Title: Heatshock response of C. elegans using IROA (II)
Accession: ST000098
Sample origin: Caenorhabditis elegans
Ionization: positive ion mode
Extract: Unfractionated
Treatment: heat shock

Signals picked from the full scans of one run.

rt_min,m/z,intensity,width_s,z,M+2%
0.88,189.0901,6.4e7,3,-,-
0.88,188.0868,3.7e7,3,-,-
0.88,106.1137,2.9e7,1,-,-
0.88,185.0767,2.3e7,3,1,-
0.89,134.0633,2.1e7,1,-,-
0.89,90.0550,4.9e8,2,1,18
0.89,91.0583,1.0e8,1,-,-
0.90,258.1101,5.5e8,3,-,-
0.90,266.1368,2.8e8,3,1,1
0.90,265.1335,2.4e8,3,-,-
0.90,259.1134,2.2e8,3,1,5
0.90,264.1301,1.1e8,3,-,-
0.90,120.0656,5.9e7,3,-,-
0.90,263.1268,5.8e7,3,-,-
0.90,147.0765,2.6e7,3,-,-
0.90,226.2027,4.8e7,3,1,7
0.90,221.1860,4.6e7,3,-,-
0.90,102.0550,3.5e7,2,-,-
0.90,225.1993,2.6e7,2,-,-
0.90,262.1235,2.3e7,3,-,-
0.90,170.0424,2.0e7,5,-,-
0.91,106.0684,2.1e7,1,-,-
0.92,148.0605,7.0e8,4,-,-
0.92,153.0772,3.6e8,4,-,-
0.92,152.0739,2.2e8,4,-,-
0.92,149.0639,1.8e8,4,1,-
0.92,130.0499,1.5e8,4,-,-
0.92,151.0705,1.0e8,4,-,-
0.92,135.0667,6.1e7,4,-,-
0.92,150.0672,4.6e7,4,-,-
0.92,134.0633,3.2e7,2,-,-
0.92,84.0445,2.0e7,4,-,-
0.93,118.0863,1.9e9,3,1,3
0.93,121.0963,1.5e8,2,-,-
0.93,235.1652,1.1e8,2,-,-
0.93,240.1819,1.0e8,2,1,7
0.93,239.1786,5.8e7,2,-,-
0.93,131.0533,3.7e7,4,-,-
0.93,236.1685,3.4e7,3,1,-
0.93,244.1954,2.1e7,2,-,-
0.93,123.1030,8.0e8,3,1,-
0.93,122.0997,4.6e8,3,-,-
0.93,140.0682,3.2e7,3,1,3
0.94,162.1125,1.9e8,3,-,-
0.94,168.1326,8.0e7,3,-,-
0.94,169.1360,1.4e8,3,-,-
0.94,163.1158,6.8e7,3,1,10
0.94,167.1293,2.1e7,3,-,-
0.94,279.1914,2.0e7,2,-,-
0.96,136.1267,3.6e7,3,-,-
0.96,132.1132,1.9e8,3,-,-
0.96,137.1300,1.2e8,3,-,-
0.96,115.0867,1.0e8,3,-,-
0.96,120.1034,4.9e7,3,-,-
0.96,133.1165,4.8e7,3,1,19
0.96,116.0901,2.6e7,3,1,17
0.97,120.0656,5.1e7,3,-,-
0.97,345.0781,2.6e7,3,1,4
0.97,163.0647,2.0e7,2,-,-
0.97,159.0513,2.0e7,2,-,-
0.98,90.0550,1.1e8,4,-,-
0.98,196.0639,2.5e7,3,-,-
0.98,104.0707,3.4e7,6,-,-
0.99,108.0841,3.3e7,3,-,-
1.00,370.1836,2.3e7,3,-,-
1.01,360.1500,4.1e7,3,-,-
1.01,371.1869,2.8e7,3,-,-
1.01,361.1534,2.4e7,3,1,8
1.01,132.1020,3.4e7,3,-,-
1.01,138.1221,3.0e7,2,-,-
1.02,118.0773,6.9e7,2,-,-
1.02,70.0652,2.5e7,3,-,-
1.03,116.0707,1.4e9,3,-,-
1.03,121.0873,6.5e8,3,1,-
1.03,117.0739,3.7e8,3,1,29
1.03,120.0841,2.6e8,3,-,-
1.04,146.1176,7.4e7,3,-,-
1.04,153.1410,2.7e7,3,-,-
1.04,147.1209,2.6e7,3,1,7
1.06,168.0962,2.9e8,3,1,1
1.06,162.0761,2.8e8,3,-,-
1.06,167.0929,1.0e8,3,-,-
1.06,163.0794,8.6e7,3,1,7
1.06,144.0656,4.4e7,3,-,-
1.06,150.0857,3.8e7,3,-,-
1.06,166.0896,2.0e7,3,-,-
1.06,90.0550,6.2e7,3,-,-
1.06,173.0921,3.2e7,3,-,-
1.06,198.1261,3.2e7,3,-,-
1.07,191.1026,5.1e7,3,-,-
1.08,134.0270,2.7e7,3,-,-
1.08,137.0371,2.6e7,3,1,4
1.09,203.1502,8.7e7,3,-,-
1.09,211.1769,6.4e7,3,-,-
1.09,210.1736,4.0e7,3,-,-
1.09,204.1535,3.6e7,3,1,4
1.13,365.1053,5.4e7,5,-,-
1.14,360.1499,6.9e7,5,1,3
1.14,90.0550,3.9e7,10,-,-
1.14,145.0496,2.2e7,5,1,-
